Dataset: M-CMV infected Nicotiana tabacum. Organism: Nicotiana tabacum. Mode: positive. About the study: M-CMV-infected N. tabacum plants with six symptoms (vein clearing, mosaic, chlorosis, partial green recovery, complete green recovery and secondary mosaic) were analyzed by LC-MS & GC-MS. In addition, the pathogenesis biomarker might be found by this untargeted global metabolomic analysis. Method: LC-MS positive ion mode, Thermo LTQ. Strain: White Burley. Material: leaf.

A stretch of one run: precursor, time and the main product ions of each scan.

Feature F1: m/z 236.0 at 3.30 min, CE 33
159.1:100 218.1:12 218.8:12

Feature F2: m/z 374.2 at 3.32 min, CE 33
339.0:100 321.2:33 127.0:29 230.9:23 217.0:18 320.5:15 249.0:13 303.2:13 248.2:10 194.9:10

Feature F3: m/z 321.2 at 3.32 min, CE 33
182.0:100 302.9:23 301.8:2

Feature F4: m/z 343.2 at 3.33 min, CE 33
207.0:100 281.2:32 204.0:31 325.2:26 206.0:26 208.0:9 326.2:8 282.3:6 160.0:5 205.0:4

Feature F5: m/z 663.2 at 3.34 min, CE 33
343.2:100

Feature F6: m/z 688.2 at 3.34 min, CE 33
526.3:100 494.4:92 656.3:30 524.5:6 508.5:2 329.3:2

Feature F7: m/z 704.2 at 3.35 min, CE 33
686.3:100 524.4:44 542.3:9 654.4:5 492.5:4

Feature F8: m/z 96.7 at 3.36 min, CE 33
97.0:100 69.0:1

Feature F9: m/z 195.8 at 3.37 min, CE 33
163.8:100 163.1:24 177.1:9 178.0:7 181.6:6 179.0:3

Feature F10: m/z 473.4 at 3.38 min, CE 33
163.1:100 164.2:10 375.4:5

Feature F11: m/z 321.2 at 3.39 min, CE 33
182.0:100 303.1:9 302.3:4 164.1:3

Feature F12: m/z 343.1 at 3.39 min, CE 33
207.1:100 204.1:85 325.1:60 281.2:47 206.1:45 326.2:17 205.2:12 208.2:10 282.1:7 160.0:6

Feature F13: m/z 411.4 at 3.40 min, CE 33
353.3:100 354.3:16 393.3:6 203.0:5 231.1:5 249.2:3

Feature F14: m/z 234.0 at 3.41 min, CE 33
217.2:100 216.3:4 215.1:4

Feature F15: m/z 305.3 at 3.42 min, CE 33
287.1:100 164.1:19 286.4:19 182.1:14 152.1:10 170.1:7 288.1:6 199.0:3

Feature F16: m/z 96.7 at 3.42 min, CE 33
96.9:100 95.8:93

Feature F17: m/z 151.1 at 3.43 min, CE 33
123.0:100 124.0:49 151.1:29 132.9:2

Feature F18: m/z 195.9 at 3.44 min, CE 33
163.9:100 163.1:18 177.1:9 181.8:5 178.0:4 178.9:2

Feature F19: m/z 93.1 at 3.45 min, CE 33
93.1:100 60.9:15 60.3:2 74.8:2

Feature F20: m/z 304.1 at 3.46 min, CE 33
286.8:100 285.2:23 199.2:16 257.2:6 258.3:3

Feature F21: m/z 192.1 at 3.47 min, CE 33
175.0:100

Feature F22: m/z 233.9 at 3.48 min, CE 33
217.1:100 216.3:5 215.1:4 198.1:3

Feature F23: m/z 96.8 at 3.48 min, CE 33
95.9:100 96.9:96

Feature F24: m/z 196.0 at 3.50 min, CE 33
163.9:100 163.2:15 181.6:6 177.1:6 178.0:3 179.0:2

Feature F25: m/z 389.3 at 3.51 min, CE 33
313.2:100 371.3:74 372.3:41 325.3:41 314.3:28 326.3:24 343.3:12 344.4:8 357.2:3 342.4:3

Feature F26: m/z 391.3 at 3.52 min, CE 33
372.3:100 314.3:73 326.4:37 313.3:36 373.3:22 344.3:16 315.4:12 327.4:11 325.5:10 149.0:5

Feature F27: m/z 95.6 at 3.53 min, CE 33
96.0:100 66.9:1

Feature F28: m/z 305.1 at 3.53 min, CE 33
287.0:100 182.0:13 164.1:10 152.0:5 170.0:5

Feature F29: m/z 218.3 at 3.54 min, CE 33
200.3:100 87.9:21 106.0:20 102.0:17 201.3:15 174.3:6 70.0:5 199.4:2

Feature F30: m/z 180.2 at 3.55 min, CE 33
163.0:100 134.0:63 133.0:57 162.0:13 134.9:12 131.9:10 160.9:9 150.9:5 148.0:4 152.1:4
